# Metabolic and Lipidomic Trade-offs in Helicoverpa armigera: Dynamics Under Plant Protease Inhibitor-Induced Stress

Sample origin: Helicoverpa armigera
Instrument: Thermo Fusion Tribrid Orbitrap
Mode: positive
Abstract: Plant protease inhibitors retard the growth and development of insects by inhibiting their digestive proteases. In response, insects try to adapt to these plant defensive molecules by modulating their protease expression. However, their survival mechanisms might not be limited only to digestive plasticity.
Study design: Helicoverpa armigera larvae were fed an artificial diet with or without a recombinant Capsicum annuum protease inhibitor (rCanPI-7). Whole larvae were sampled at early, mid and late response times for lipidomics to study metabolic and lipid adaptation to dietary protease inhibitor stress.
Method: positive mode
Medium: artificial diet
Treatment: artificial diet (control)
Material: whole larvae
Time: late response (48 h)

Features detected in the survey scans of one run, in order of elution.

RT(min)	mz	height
7.73	494.357	4.8e5
7.73	279.157	1.7e5
7.73	456.365	1.7e5
7.76	539.310	9.5e5
7.76	546.342	7.8e5
7.76	397.380	4.2e5
7.76	263.235	1.6e5
7.76	490.422	1.2e5
7.76	563.369	1.0e5
7.76	1055.632	7.3e4
7.76	580.337	5.7e4
7.76	565.385	4.4e4
7.76	551.298	4.3e4
7.76	908.747	4.3e4
7.79	295.261	1.8e5
7.79	440.443	1.7e5
7.79	312.287	1.2e5
7.79	683.568	4.7e4
7.82	907.504	1.3e5
7.82	437.443	5.6e4
7.82	663.518	4.4e4
7.85	942.540	5.6e5
7.85	607.297	4.2e5
7.85	675.284	2.7e5
7.85	496.373	2.7e5
7.85	616.526	1.8e5
7.85	597.269	1.1e5
7.88	393.295	7.4e5
7.88	453.331	3.6e5
7.88	470.453	3.0e5
7.88	259.188	1.3e5
7.88	665.256	7.2e4
7.88	388.339	6.2e4
7.88	469.304	6.1e4
7.88	476.406	5.3e4
7.88	449.360	5.0e4
7.88	326.339	4.9e4
7.88	532.381	4.8e4
7.88	409.268	4.7e4
7.91	814.554	2.3e5
7.91	415.402	6.3e4
7.91	738.501	4.7e4
7.94	792.570	7.7e5
7.94	796.543	4.9e5
7.94	950.629	4.5e5
7.94	955.584	2.9e5
7.94	545.394	2.0e5
7.94	828.475	1.7e5
7.94	415.332	7.5e4
7.94	966.623	6.4e4
7.94	750.523	6.3e4
7.94	754.497	4.9e4
7.97	567.376	4.8e5
7.97	743.272	1.6e5
7.97	1036.684	9.6e4
7.97	687.526	9.4e4
7.97	811.259	8.1e4
7.97	971.556	6.9e4
7.97	416.370	4.3e4
8.00	798.559	6.2e5
8.00	479.370	1.9e5
8.00	501.352	7.9e4
8.00	538.419	4.4e4
8.03	368.422	2.9e5
8.03	673.512	2.2e5
8.03	964.642	1.7e5
8.03	651.530	6.3e4
8.03	733.243	4.4e4
8.06	451.495	2.0e5
8.06	717.625	1.4e5
8.06	593.392	7.9e4
8.06	776.539	7.6e4
8.06	579.495	6.6e4
8.06	879.245	4.8e4
8.06	316.319	4.6e4
8.09	353.339	3.0e5
8.09	370.365	8.6e4
8.09	541.349	4.7e4
8.09	541.327	4.6e4
8.15	415.354	4.6e4
8.18	442.349	1.7e5
8.18	668.505	8.7e4
8.21	645.492	1.2e5
8.21	379.354	4.3e4
8.24	759.571	9.0e4
8.24	476.370	8.7e4
8.24	507.362	6.3e4
8.27	513.532	5.1e5
8.27	340.355	2.9e5
8.27	463.375	8.4e4
8.30	1011.610	1.2e5
8.30	1197.326	6.1e4
8.33	454.495	1.5e5
8.33	454.458	1.4e5
8.33	1007.658	1.2e5
8.33	642.432	8.2e4
8.33	301.139	4.2e4
8.36	484.446	5.4e5
8.36	437.320	1.8e5
8.36	362.923	1.6e5
8.36	375.320	1.3e5
8.36	566.884	1.2e5
8.36	991.459	1.2e5
8.36	484.433	1.0e5
8.36	488.868	9.9e4
8.36	352.895	8.4e4
8.36	424.894	7.7e4
8.36	465.367	7.1e4
8.36	367.354	7.0e4
8.36	455.462	6.9e4
8.36	506.417	6.4e4
8.36	422.300	6.3e4
8.36	692.830	5.9e4
8.36	702.859	5.8e4
8.36	657.465	5.1e4
8.36	410.853	4.6e4
8.36	1027.583	4.6e4
8.36	334.301	4.6e4
8.36	489.389	4.6e4
8.36	283.173	4.5e4
8.36	770.846	4.4e4
8.36	429.402	4.3e4
8.36	448.113	4.3e4
8.36	330.261	4.2e4
8.36	492.881	4.2e4
8.39	634.872	8.2e4
8.39	428.381	6.3e4
8.39	1198.328	4.3e4
8.42	484.449	5.8e5
8.42	484.502	1.2e5
8.42	586.464	8.1e4
8.42	469.506	7.8e4
8.42	627.455	5.4e4
8.45	460.412	9.3e5
8.45	705.536	5.1e5
8.45	737.512	3.8e5
8.45	727.518	3.5e5
8.45	484.440	2.2e5
8.45	462.391	2.2e5
8.45	679.521	2.1e5
8.45	732.557	2.0e5
8.45	759.496	1.9e5
8.45	1006.654	1.7e5
8.45	787.408	1.7e5
8.45	652.510	1.4e5
8.45	435.343	1.4e5
8.45	622.500	1.3e5
8.45	315.251	1.2e5
8.45	741.546	1.2e5
8.45	445.284	1.2e5
8.45	820.541	1.1e5
8.45	633.466	1.1e5
8.45	638.531	9.4e4
8.45	647.481	9.1e4
8.45	643.450	7.7e4
8.45	631.450	7.4e4
8.45	629.434	6.5e4
8.45	992.463	6.4e4
8.45	333.165	6.3e4
8.45	631.487	6.2e4
8.45	511.825	5.6e4
8.45	660.421	5.5e4
8.45	1059.446	5.4e4
8.45	311.219	5.4e4
8.45	691.507	5.3e4
8.45	619.450	5.1e4
8.45	298.243	5.1e4
8.45	275.198	4.8e4
8.45	788.611	4.2e4
8.48	639.453	8.6e5
8.48	615.364	7.7e5
8.48	613.438	7.1e5
8.48	575.463	7.0e5
8.48	785.510	5.6e5
8.48	783.568	5.3e5
8.48	820.601	4.9e5
8.48	637.437	4.7e5
8.48	761.512	4.7e5
8.48	423.301	4.0e5
8.48	312.324	4.0e5
8.48	745.517	3.8e5
8.48	804.546	3.5e5
8.48	756.558	3.5e5
8.48	794.586	3.5e5
8.48	822.557	3.2e5
8.48	638.494	3.2e5
8.48	816.569	3.0e5
8.48	666.526	2.8e5
8.48	780.547	2.6e5
8.48	595.489	2.6e5
8.48	947.496	2.5e5
8.48	608.484	2.4e5
8.48	589.440	2.2e5
8.48	937.574	2.1e5
8.48	703.519	2.1e5
8.48	485.451	1.9e5
8.48	288.920	1.8e5
8.48	1098.826	1.7e5
8.48	729.535	1.7e5
8.48	840.567	1.6e5
